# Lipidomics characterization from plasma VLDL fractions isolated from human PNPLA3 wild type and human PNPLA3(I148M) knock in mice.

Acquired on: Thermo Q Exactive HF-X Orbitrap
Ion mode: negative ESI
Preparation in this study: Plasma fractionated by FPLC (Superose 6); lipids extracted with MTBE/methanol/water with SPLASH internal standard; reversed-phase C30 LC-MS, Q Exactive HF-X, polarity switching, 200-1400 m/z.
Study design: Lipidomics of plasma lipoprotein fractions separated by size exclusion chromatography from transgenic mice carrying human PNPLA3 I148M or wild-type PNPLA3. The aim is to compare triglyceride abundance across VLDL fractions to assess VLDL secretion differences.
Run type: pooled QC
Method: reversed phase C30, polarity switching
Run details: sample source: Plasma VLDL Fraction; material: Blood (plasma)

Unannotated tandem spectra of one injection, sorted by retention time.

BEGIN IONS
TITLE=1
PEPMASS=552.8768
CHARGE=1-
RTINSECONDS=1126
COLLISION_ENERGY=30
59.0127 999
91.0209 544
106.9645 120
120.1124 122
136.8703 125
170.0493 169
284.0219 145
375.8777 134
381.2792 165
522.5331 646
537.4725 383
END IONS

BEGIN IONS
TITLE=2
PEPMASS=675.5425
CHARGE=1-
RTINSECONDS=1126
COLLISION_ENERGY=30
150.9881 999
170.9067 351
281.9937 407
378.7859 343
643.9057 378
END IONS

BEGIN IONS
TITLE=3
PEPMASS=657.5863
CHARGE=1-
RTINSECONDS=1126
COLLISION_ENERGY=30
63.9545 865
91.0588 675
93.1187 752
106.0938 794
112.9845 999
119.8683 770
164.0386 789
436.5104 788
607.8878 875
619.5096 852
633.0974 865
END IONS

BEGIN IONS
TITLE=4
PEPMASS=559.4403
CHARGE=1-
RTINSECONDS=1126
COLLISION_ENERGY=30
75.0047 646
116.1389 742
142.8340 741
352.8584 999
362.2585 853
453.7859 867
504.3922 751
END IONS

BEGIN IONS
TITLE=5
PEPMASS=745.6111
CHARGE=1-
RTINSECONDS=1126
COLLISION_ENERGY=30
66.8953 436
266.7939 494
285.0838 441
410.9594 489
485.9074 430
494.7594 571
699.6016 999
END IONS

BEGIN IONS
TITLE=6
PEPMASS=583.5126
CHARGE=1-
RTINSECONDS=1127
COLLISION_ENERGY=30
57.9560 95
61.9959 108
91.0209 359
93.0167 999
115.9780 95
231.9512 116
384.7232 109
447.4541 111
491.4830 182
563.5248 217
END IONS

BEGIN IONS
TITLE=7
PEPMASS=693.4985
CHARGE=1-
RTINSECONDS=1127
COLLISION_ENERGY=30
56.0009 64
61.9872 71
91.0209 235
94.9363 70
150.9879 464
162.1701 68
210.7504 999
225.0070 123
242.2135 77
266.0799 75
278.9543 88
332.9313 86
END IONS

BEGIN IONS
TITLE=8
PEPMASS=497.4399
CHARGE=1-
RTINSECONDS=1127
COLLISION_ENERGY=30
59.0127 106
59.0458 94
75.0076 166
91.0210 739
109.9263 80
156.9872 76
162.0548 82
223.2015 99
319.6955 104
344.2256 95
481.4081 999
END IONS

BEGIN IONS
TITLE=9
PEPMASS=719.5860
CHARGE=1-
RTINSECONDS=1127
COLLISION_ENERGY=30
61.9873 917
67.9187 938
91.0967 771
148.1451 743
402.3062 937
592.6597 999
601.0119 954
652.2123 886
END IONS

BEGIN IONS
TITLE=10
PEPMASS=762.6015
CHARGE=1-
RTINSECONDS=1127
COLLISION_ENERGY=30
61.9872 999
END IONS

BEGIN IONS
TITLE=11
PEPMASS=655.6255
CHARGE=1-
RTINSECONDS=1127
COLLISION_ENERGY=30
66.0771 913
86.0458 949
97.0279 763
136.0352 761
201.2066 999
204.8761 800
210.2065 848
488.1292 782
501.9102 822
523.7933 868
630.0472 822
END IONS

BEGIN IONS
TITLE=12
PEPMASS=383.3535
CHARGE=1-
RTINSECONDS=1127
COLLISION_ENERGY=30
59.0128 530
59.0644 115
91.9488 105
124.8531 127
276.3172 123
310.1279 125
325.1844 223
353.3443 196
383.3536 999
END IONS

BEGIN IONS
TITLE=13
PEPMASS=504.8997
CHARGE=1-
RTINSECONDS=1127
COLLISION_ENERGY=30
78.0563 843
96.8998 747
98.9762 739
128.0087 837
162.1928 781
164.9284 698
299.0309 999
447.0005 759
END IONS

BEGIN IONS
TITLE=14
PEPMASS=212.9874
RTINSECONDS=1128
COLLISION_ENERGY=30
118.9232 84
128.0092 999
152.9852 47
168.9886 166
210.8014 82
210.8143 168
END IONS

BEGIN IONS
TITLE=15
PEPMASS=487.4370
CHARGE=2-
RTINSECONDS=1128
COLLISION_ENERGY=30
68.5235 90
71.5819 97
73.6633 104
77.8305 105
85.2620 89
96.2848 92
96.6513 92
107.2793 92
108.4569 89
110.3628 103
111.3227 105
122.4903 98
140.6922 91
193.4068 95
194.1411 98
207.7802 95
210.7203 355
210.7331 999
250.8825 93
302.5992 366
329.2900 107
391.0669 104
407.4897 109
604.0675 152
690.8886 112
770.5657 112
END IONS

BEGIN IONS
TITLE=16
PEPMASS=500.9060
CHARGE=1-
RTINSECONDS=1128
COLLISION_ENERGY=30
93.0167 999
112.0779 504
116.8619 450
182.0148 500
210.8746 575
266.9507 506
337.3685 454
398.7290 503
483.3879 725
END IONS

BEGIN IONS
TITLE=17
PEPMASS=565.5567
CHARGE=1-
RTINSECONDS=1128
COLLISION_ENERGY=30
59.0127 999
91.0208 100
533.4524 44
535.5471 295
565.5562 500
END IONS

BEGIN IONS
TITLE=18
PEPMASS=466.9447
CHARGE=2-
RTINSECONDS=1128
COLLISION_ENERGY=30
71.2414 86
73.9418 109
87.0440 274
117.1427 102
132.6830 107
162.1912 121
182.0502 93
210.4280 144
210.4375 999
210.4500 258
210.4558 239
223.5150 115
229.8743 120
281.3622 101
284.9981 111
285.2279 104
302.5883 198
302.6077 194
305.8656 100
369.3826 98
401.8436 90
421.4425 138
423.4207 887
437.4371 698
554.5944 99
779.1936 101
END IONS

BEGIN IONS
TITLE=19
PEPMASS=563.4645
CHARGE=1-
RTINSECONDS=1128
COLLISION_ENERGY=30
59.0127 729
61.9875 354
89.0041 348
107.8820 375
129.0805 378
143.0255 428
143.8947 381
162.1975 383
201.0899 396
211.1039 370
297.1576 353
367.8280 480
495.4758 999
END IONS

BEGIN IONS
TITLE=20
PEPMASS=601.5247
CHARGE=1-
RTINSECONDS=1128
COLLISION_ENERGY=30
68.0959 849
73.0070 809
93.8741 869
173.1600 906
210.2575 742
216.8259 888
234.9537 951
331.8421 922
368.1993 999
422.9639 874
501.3733 926
569.7302 988
END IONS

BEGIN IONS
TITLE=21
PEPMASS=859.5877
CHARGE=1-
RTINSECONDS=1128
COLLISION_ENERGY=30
67.8846 49
100.9325 743
107.8720 70
115.9196 999
158.9747 827
223.7832 56
242.8800 56
382.1006 65
432.4361 54
444.3483 61
595.3681 60
659.7165 61
END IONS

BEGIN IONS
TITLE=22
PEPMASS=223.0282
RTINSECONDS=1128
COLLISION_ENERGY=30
115.9955 14
161.0560 15
162.2000 16
162.8926 26
223.0281 999
END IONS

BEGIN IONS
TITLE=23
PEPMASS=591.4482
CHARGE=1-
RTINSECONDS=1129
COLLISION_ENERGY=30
59.0127 700
61.9873 754
99.8922 403
107.1281 420
162.1953 414
243.1292 449
274.2002 412
281.2823 390
372.1782 473
515.1479 489
523.5092 999
END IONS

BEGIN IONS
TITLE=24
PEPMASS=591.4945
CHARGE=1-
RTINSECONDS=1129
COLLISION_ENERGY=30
56.0158 272
278.0710 310
286.9694 259
523.5087 999
END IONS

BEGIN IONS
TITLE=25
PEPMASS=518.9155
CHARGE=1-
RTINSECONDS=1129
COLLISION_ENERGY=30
53.0825 885
88.9307 779
131.9841 671
148.0173 999
245.1523 711
290.2752 779
386.4656 791
394.0680 831
396.7071 758
400.3325 835
429.4278 880
466.7957 780
514.8745 865
END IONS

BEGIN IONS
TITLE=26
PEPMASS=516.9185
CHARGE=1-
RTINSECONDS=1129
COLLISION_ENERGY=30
61.9867 766
96.1038 831
113.9670 923
114.0646 990
116.0606 835
118.8526 999
135.1555 848
168.1695 777
336.9363 958
349.6961 896
405.1041 888
410.7346 942
464.0584 910
471.5413 974
END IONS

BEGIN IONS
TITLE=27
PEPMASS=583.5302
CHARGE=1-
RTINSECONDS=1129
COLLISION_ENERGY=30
91.0210 320
93.0166 532
180.1558 79
221.1893 87
294.8275 92
444.0927 98
491.4838 206
529.4115 101
563.5232 180
583.5302 999
END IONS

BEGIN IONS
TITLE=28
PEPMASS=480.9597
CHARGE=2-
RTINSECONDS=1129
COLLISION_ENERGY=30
71.1070 119
75.8355 132
82.5786 128
83.7479 124
104.8227 172
146.3380 113
147.1501 130
180.0366 120
210.8168 185
210.8370 446
210.8555 362
210.8747 114
214.5864 266
214.5978 450
228.2070 131
229.5905 116
237.5414 114
271.1709 139
302.5972 365
344.8760 198
346.2902 136
367.4635 144
409.3105 406
437.4356 149
451.4515 999
601.0338 143
658.2612 172
END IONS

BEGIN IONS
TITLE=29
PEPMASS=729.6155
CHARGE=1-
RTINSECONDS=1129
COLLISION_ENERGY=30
61.9550 508
128.0087 621
165.0993 606
180.9074 536
267.1270 560
358.4213 607
419.3762 609
467.2644 663
558.8047 609
683.6106 999
710.9327 654
END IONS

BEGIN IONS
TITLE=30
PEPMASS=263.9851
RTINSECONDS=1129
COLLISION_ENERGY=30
61.9872 43
128.0092 999
195.9968 44
211.9791 140
END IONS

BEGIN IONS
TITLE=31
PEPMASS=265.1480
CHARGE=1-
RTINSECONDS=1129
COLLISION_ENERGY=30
96.9589 127
112.9846 121
128.0090 71
129.0123 51
154.1231 36
265.1480 999
END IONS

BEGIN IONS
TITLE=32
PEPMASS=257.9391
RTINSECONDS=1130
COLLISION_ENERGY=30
128.0092 200
140.9020 11
142.9093 11
145.9409 26
168.9557 12
171.9549 22
210.8959 146
257.9390 999
END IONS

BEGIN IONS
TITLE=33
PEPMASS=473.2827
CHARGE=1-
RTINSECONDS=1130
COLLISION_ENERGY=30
83.9085 35
162.1587 32
180.1967 36
347.4037 36
382.6989 36
473.2824 999
END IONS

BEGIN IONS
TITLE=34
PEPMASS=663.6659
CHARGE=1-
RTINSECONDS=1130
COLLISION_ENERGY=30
52.9047 264
59.0128 957
61.9873 399
90.9144 266
91.0208 291
262.8650 316
274.3365 297
283.3376 321
351.8822 319
497.0860 330
604.3082 345
633.6561 468
663.6659 999
END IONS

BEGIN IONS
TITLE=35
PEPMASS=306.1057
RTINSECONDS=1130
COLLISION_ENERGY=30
58.0069 84
61.9872 999
75.8856 87
102.9557 140
138.1795 94
230.9565 98
END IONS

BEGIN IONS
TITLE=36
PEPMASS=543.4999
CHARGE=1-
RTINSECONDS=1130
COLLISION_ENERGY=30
86.0377 868
87.0755 905
301.9948 889
302.7344 941
381.2324 999
END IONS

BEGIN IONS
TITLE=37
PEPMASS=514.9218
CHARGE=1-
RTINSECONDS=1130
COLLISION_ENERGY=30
51.0463 416
91.0211 414
174.9556 999
296.2847 447
311.1704 540
389.2711 474
419.1426 528
END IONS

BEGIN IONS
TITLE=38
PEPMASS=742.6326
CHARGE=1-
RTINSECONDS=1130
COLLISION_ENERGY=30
61.9872 999
103.9394 53
157.8903 53
162.1498 47
162.1567 63
165.1020 60
194.8127 61
196.0383 52
212.7929 392
218.0506 57
239.8101 53
273.9994 50
302.2935 48
332.8866 53
480.7227 54
708.9017 60
END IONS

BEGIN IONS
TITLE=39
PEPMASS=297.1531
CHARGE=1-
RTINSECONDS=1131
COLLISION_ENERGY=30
79.0419 7
95.0840 7
126.0984 7
131.1490 6
144.8857 6
149.0084 7
160.9752 8
183.9430 7
208.1600 8
211.0292 84
222.2380 7
228.9662 8
232.9243 10
264.9842 8
276.7399 8
281.0162 8
297.1529 999
END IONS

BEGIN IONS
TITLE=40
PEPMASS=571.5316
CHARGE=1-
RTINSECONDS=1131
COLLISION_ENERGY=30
62.9003 99
65.9096 106
93.8691 108
111.1428 106
130.1436 109
139.1151 97
190.8492 102
210.9892 999
211.0026 382
303.3293 112
375.4047 106
447.6707 119
END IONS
